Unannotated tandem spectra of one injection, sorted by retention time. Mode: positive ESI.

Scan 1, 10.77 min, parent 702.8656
mz,intensity
90.9431,4
132.9579,2
158.9392,26
177.0679,2
200.9263,2
226.9333,100
227.9339,5
228.9356,2
228.9919,3
239.0717,2
294.9271,7
296.9887,2
333.0027,2
359.0080,2
362.9171,18
421.3768,2
430.9145,4
495.2556,4
496.9673,2

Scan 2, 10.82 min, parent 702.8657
mz,intensity
90.9425,3
158.9404,28
162.9791,2
198.9825,2
226.9336,100
227.9384,3
261.0230,2
267.9773,3
294.9292,4
347.0378,2
362.9193,18
365.1953,2
430.9078,5
551.3344,3
607.3886,3
631.5282,3
632.5240,3
700.5388,3

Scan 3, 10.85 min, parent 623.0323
mz,intensity
90.9422,7
158.9384,21
170.0083,6
208.9488,6
216.9033,7
226.9352,31
287.9328,6
289.9351,5
290.9155,5
310.9192,7
331.9391,9
333.9394,8
353.9466,6
373.9572,11
393.9637,28
413.9682,11
415.9635,18
416.9445,9
418.9864,7
455.9774,22
457.9878,13
475.9910,24
477.9874,32
540.0034,95
541.0026,12
558.0188,31
621.4451,11
623.0289,100

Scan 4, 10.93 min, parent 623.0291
mz,intensity
90.9478,6
125.9599,6
158.9402,8
216.9040,4
226.9321,17
287.9369,7
289.9274,11
291.9198,5
329.9388,5
331.9448,13
351.9509,9
352.9369,9
353.9474,7
393.9634,20
395.9597,6
413.9668,16
415.9680,12
455.9813,18
457.9776,4
475.9904,13
477.9805,29
478.9973,4
540.0049,85
541.0058,7
558.0162,36
619.4379,8
621.4524,10
623.0328,100

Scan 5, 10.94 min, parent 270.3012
mz,intensity
132.9576,4
134.9759,6
186.1999,25
187.2047,4
226.2354,19
227.2423,5
230.1235,4
268.2506,3
270.3009,100

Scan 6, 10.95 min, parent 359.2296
mz,intensity
90.9434,18
129.9682,3
158.9400,17
226.9356,6
359.2304,100

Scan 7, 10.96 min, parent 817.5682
mz,intensity
90.9415,3
200.9345,5
226.9328,22
243.0468,3
252.9491,4
362.9118,4
420.8751,5
446.9875,4
538.2577,30
539.2622,50
540.2684,13
611.9960,4
815.6760,4
817.5675,100

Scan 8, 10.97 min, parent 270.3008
mz,intensity
102.0976,8
132.9636,6
184.1802,7
186.2007,39
187.2049,5
226.2355,27
268.2477,4
270.3002,100

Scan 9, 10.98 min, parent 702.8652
mz,intensity
90.9446,7
128.9308,3
140.9466,2
158.9398,20
160.9931,3
165.9965,3
216.9033,3
226.9338,100
227.9377,3
294.9220,3
359.0297,2
362.0294,3
362.9159,18
364.3131,64
365.3160,11
400.2949,4
430.9113,4
495.2719,3
551.3160,3
633.1495,3
668.4910,3
668.5587,29
669.5633,15
670.5728,3
699.6021,2

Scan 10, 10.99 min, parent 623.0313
mz,intensity
64.9375,7
125.9635,6
158.9391,15
200.9303,5
204.9537,8
216.9039,5
226.9352,10
245.9181,5
269.9230,8
287.9402,6
289.9326,4
311.9361,5
331.9413,9
332.9265,5
336.9402,4
351.9527,6
393.9633,21
413.9717,10
415.9662,13
455.9738,6
457.9766,6
475.9871,21
477.9848,35
478.9720,8
540.0026,83
541.0069,9
558.0165,30
623.0300,100

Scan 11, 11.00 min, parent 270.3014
mz,intensity
69.0338,5
85.0666,3
100.0436,4
102.0951,4
111.0848,3
171.0443,3
186.1994,21
187.2030,4
203.1135,3
204.0449,6
226.2372,11
227.2365,6
254.2326,4
268.2492,3
270.3008,100

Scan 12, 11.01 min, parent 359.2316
mz,intensity
90.9449,29
158.9389,25
162.9717,6
226.9332,12
357.1886,5
359.2297,100

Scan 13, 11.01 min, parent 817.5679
mz,intensity
158.9410,8
200.9332,8
226.9343,22
341.0181,4
450.9921,4
538.2520,23
539.2648,70
540.2704,29
685.4349,4
815.6683,4
817.5681,100

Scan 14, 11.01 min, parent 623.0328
mz,intensity
90.9429,11
158.9387,16
216.9086,11
217.0589,4
226.9314,15
267.9148,5
274.9223,4
291.9219,5
309.9495,4
331.9452,15
351.9487,8
352.9397,4
353.9427,7
393.9640,21
395.9636,4
411.9701,5
413.9705,16
414.9793,4
415.9621,8
455.9825,6
457.9731,9
475.9896,27
477.9780,17
540.0061,92
541.0049,11
558.0161,37
621.4264,9
623.0312,100

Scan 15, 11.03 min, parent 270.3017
mz,intensity
102.0966,11
132.9589,4
186.2011,33
187.2032,4
203.0471,4
226.2316,13
270.3022,100

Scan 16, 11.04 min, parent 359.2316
mz,intensity
90.9439,43
158.9418,17
226.9312,9
357.2036,5
359.2314,100

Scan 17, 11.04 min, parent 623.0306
mz,intensity
90.9458,5
125.9631,7
158.9396,11
200.9330,10
226.9309,22
245.9212,9
289.9321,10
331.9425,7
333.9377,7
350.9929,7
351.9572,7
391.9702,12
393.9659,22
395.9551,10
413.9690,17
415.9621,13
455.9757,14
457.9753,7
475.9908,21
477.9872,53
478.9628,7
495.9972,6
540.0058,100
541.0079,16
558.0121,20
559.0101,6
559.1098,5
623.0318,99

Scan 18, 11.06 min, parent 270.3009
mz,intensity
132.9615,5
135.0622,3
186.2010,27
226.2381,18
227.2400,4
254.2290,4
270.3007,100

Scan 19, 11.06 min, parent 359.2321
mz,intensity
90.9445,33
158.9399,20
226.9341,13
357.1965,5
359.2297,100

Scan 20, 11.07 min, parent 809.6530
mz,intensity
158.9400,6
194.9824,8
200.9296,3
217.0617,3
226.9325,9
236.9948,3
311.2880,2
332.9755,2
343.0452,2
806.4915,2
807.5000,2
809.6498,100

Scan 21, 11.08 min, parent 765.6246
mz,intensity
101.0387,2
158.9388,6
194.9827,3
198.9537,3
226.9334,17
294.9236,1
362.9135,2
706.6140,1
729.0207,1
763.5939,1
765.6234,100

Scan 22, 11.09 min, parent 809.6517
mz,intensity
90.9433,3
132.9596,3
148.9565,3
158.9406,2
174.9304,3
194.9813,14
200.9364,4
226.9329,17
236.9938,4
259.1163,3
270.9584,2
273.2493,2
336.9174,2
766.2911,2
805.7410,2
809.6541,100

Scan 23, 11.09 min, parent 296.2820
mz,intensity
90.9432,100
117.9273,4
128.1136,5
158.9393,22
162.9755,4
226.9334,13
237.0965,4
254.1203,4
254.2690,16
255.1182,5
255.2860,4
296.2838,10

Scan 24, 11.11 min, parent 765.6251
mz,intensity
120.9514,1
158.9392,2
194.9803,2
198.9550,1
226.9329,9
298.0848,1
309.2656,1
310.2783,1
341.7241,1
362.9157,1
559.5194,1
633.1436,1
762.6824,1
765.6266,100

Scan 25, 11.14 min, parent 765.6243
mz,intensity
101.0404,2
158.9424,2
194.9821,2
198.9550,1
226.9355,7
309.2670,1
362.9168,1
565.0110,1
629.0501,1
634.1546,1
707.5466,1
765.6259,100

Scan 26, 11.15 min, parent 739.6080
mz,intensity
90.9430,4
156.9612,4
158.9385,9
194.9822,7
200.9343,6
226.9324,12
249.1272,3
286.9726,3
292.9612,3
397.1831,3
400.9657,3
549.4849,5
736.4971,3
737.4620,4
737.5002,5
737.5923,3
739.6100,100

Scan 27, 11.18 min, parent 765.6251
mz,intensity
158.9390,2
194.9850,1
198.9517,1
200.9307,1
226.9333,8
310.2666,1
311.2654,1
358.9422,1
559.5156,1
560.5210,1
629.0274,1
763.6062,1
765.6249,100

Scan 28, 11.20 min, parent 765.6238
mz,intensity
90.9440,1
101.0407,1
158.9414,2
194.9839,2
195.9854,1
198.9523,2
226.9328,12
292.9470,1
310.2734,1
359.1611,1
430.9087,1
559.5142,1
573.4860,1
633.1509,1
763.6099,1
765.6240,100

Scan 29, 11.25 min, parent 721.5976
mz,intensity
158.9406,1
226.9320,2
283.2492,1
587.5478,2
588.5522,1
685.4412,2
718.6683,1
721.5987,100

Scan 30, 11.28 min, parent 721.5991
mz,intensity
90.9437,1
158.9390,1
226.9342,1
587.5489,4
588.5557,2
685.4339,1
719.5905,1
721.5984,100

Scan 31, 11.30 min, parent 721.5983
mz,intensity
158.9418,1
226.9345,2
309.2689,1
310.2691,1
587.5483,10
588.5540,4
685.4390,1
719.5804,1
721.5981,100

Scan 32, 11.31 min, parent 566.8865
mz,intensity
90.9438,15
156.9632,2
158.9408,42
159.9423,1
160.9946,2
162.9721,2
226.9332,79
227.9381,6
255.0847,2
281.2805,15
282.2650,94
283.2684,25
294.9235,4
295.1024,2
299.2934,20
300.2933,6
309.3127,18
310.2982,100
311.3029,18
312.3061,3
327.3262,25
328.3309,4
362.9190,4
497.2583,2
565.3505,2

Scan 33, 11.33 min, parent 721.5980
mz,intensity
158.9390,1
226.9347,2
242.9071,1
587.4741,1
587.5461,18
588.5558,5
589.5603,1
685.4354,1
719.5789,1
721.5986,100

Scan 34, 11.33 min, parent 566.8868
mz,intensity
90.9434,17
109.0716,1
156.9623,4
158.9403,44
159.9421,1
226.9337,79
227.9391,1
228.9412,2
231.0015,1
281.2822,18
282.2648,92
283.2702,18
299.2927,21
300.2979,3
309.3157,15
310.2992,100
311.3025,23
312.3010,3
327.3260,16
328.3343,5
362.9159,3
564.6082,3

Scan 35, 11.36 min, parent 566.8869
mz,intensity
90.9437,18
158.9398,81
159.9428,2
160.9960,5
161.1005,2
195.0421,2
197.0575,2
226.9338,97
227.9382,4
228.9398,2
267.0266,2
281.2819,25
282.2661,100
283.2689,19
284.2806,4
294.9252,6
299.2910,18
300.2940,5
309.3143,13
310.2984,98
311.3082,21
327.3238,25
328.3290,2
329.3335,2
362.9210,2
564.6056,2

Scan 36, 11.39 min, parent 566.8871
mz,intensity
90.9431,18
103.9804,2
158.9405,67
159.9420,6
226.9339,100
227.9399,7
228.9414,4
231.1101,2
281.2831,4
282.2650,59
283.2716,12
284.2806,3
294.9284,3
299.2932,14
309.3129,11
310.2990,61
311.2999,7
312.3119,2
327.3242,19
328.3334,2
361.1600,2
362.9189,2
565.1844,2

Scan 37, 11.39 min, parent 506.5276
mz,intensity
90.9446,6
97.0704,6
111.0903,6
120.9575,4
128.1162,5
142.1321,3
158.9388,6
162.9740,3
170.1663,3
189.0290,3
239.2188,8
256.2479,7
257.2471,3
268.2850,96
269.2892,26
304.9621,7
373.1856,6
408.4383,3
422.4337,5
437.1886,22
438.1962,3
503.2778,3
506.5269,100

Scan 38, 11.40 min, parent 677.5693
mz,intensity
158.9375,1
200.9315,2
226.9318,1
677.5695,100

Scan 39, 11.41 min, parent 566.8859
mz,intensity
90.9435,15
156.9633,4
158.9396,63
159.9409,3
226.9334,100
227.9350,8
228.9365,3
237.0880,2
281.2777,4
282.2662,33
283.2692,8
294.9234,8
294.9991,4
299.2891,5
300.2920,2
309.3161,4
310.2984,38
311.3005,4
312.3046,2
327.3225,6
361.1163,3
362.9132,2
363.0035,2
366.9824,2
439.1868,2
564.6107,2

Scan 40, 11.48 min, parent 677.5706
mz,intensity
90.9457,1
158.9394,2
200.9317,2
226.9391,1
336.9177,1
675.5557,1
677.5711,100

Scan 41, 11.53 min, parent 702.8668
mz,intensity
90.9439,4
158.9413,28
189.0295,2
209.0597,3
226.9338,100
227.9383,5
294.9250,5
362.9166,17
419.1491,2
429.2579,2
430.9059,7
500.9857,3
633.1503,3

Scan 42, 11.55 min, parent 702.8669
mz,intensity
90.9442,5
158.9384,23
226.9343,100
227.9386,3
284.9905,3
294.9270,5
355.0636,2
362.9159,17
430.9155,3
439.1954,2
607.3895,5
633.1583,3
676.4800,2

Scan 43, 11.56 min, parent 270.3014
mz,intensity
102.0960,5
136.0226,3
184.1863,7
186.2002,33
226.2352,17
270.3011,100

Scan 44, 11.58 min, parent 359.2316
mz,intensity
90.9425,29
132.9632,4
158.9389,13
226.9344,5
357.1905,4
359.2310,100

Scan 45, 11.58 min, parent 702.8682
mz,intensity
90.9441,6
158.9397,40
172.9569,3
200.9299,2
204.0442,2
226.9343,100
227.9337,3
294.9304,4
355.0523,2
362.9182,13
430.9065,5
499.0371,3
633.1488,4

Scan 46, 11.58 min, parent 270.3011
mz,intensity
97.0681,4
102.0962,6
132.9598,5
142.1341,6
148.8481,4
186.2006,45
187.1989,7
204.0369,8
226.2373,37
227.2371,11
268.2502,6
270.3013,100

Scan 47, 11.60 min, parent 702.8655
mz,intensity
90.9418,4
156.9593,5
158.9386,16
160.9435,3
188.9967,3
200.9317,2
226.9339,100
228.9297,2
294.9264,5
296.9796,3
360.0212,2
362.9172,13
400.2094,2
495.2570,3
633.1476,3

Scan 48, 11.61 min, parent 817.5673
mz,intensity
78.9420,2
158.9411,11
226.9314,15
254.9686,3
270.9650,3
294.9276,2
343.2127,2
362.9173,4
379.9113,3
409.0549,2
465.2270,3
519.2369,3
520.2347,2
537.2463,6
538.2549,31
539.2656,54
540.2673,24
615.0103,3
747.4498,2
814.6341,2
815.5571,3
817.5663,100

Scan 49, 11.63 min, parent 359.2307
mz,intensity
90.9428,27
158.9387,10
159.0224,4
226.9348,12
357.2004,4
359.2323,100

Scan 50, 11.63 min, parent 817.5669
mz,intensity
90.9445,3
149.0233,2
158.9396,4
200.9304,2
226.9317,14
310.9928,2
343.2129,2
362.9144,2
400.9415,2
536.2447,5
537.2527,2
538.2552,25
539.2631,47
540.2642,15
679.5469,2
817.5646,100

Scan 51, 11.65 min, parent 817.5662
mz,intensity
64.9403,2
90.9431,2
106.9354,2
158.9402,5
226.9334,7
273.0231,2
342.0911,2
537.2469,2
538.2582,23
539.2620,51
540.2685,27
541.2683,6
685.4407,2
815.5628,5
817.5669,100

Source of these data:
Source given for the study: Rivulariaceae
MS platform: maXis
Preparation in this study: Cyanobacteria extracts and SPE fractions; UltiMate 3000 UPLC, Kinetex 1.7 um C18 column (50x2.1 mm), maXis Impact HD Q-TOF, ESI.
Sample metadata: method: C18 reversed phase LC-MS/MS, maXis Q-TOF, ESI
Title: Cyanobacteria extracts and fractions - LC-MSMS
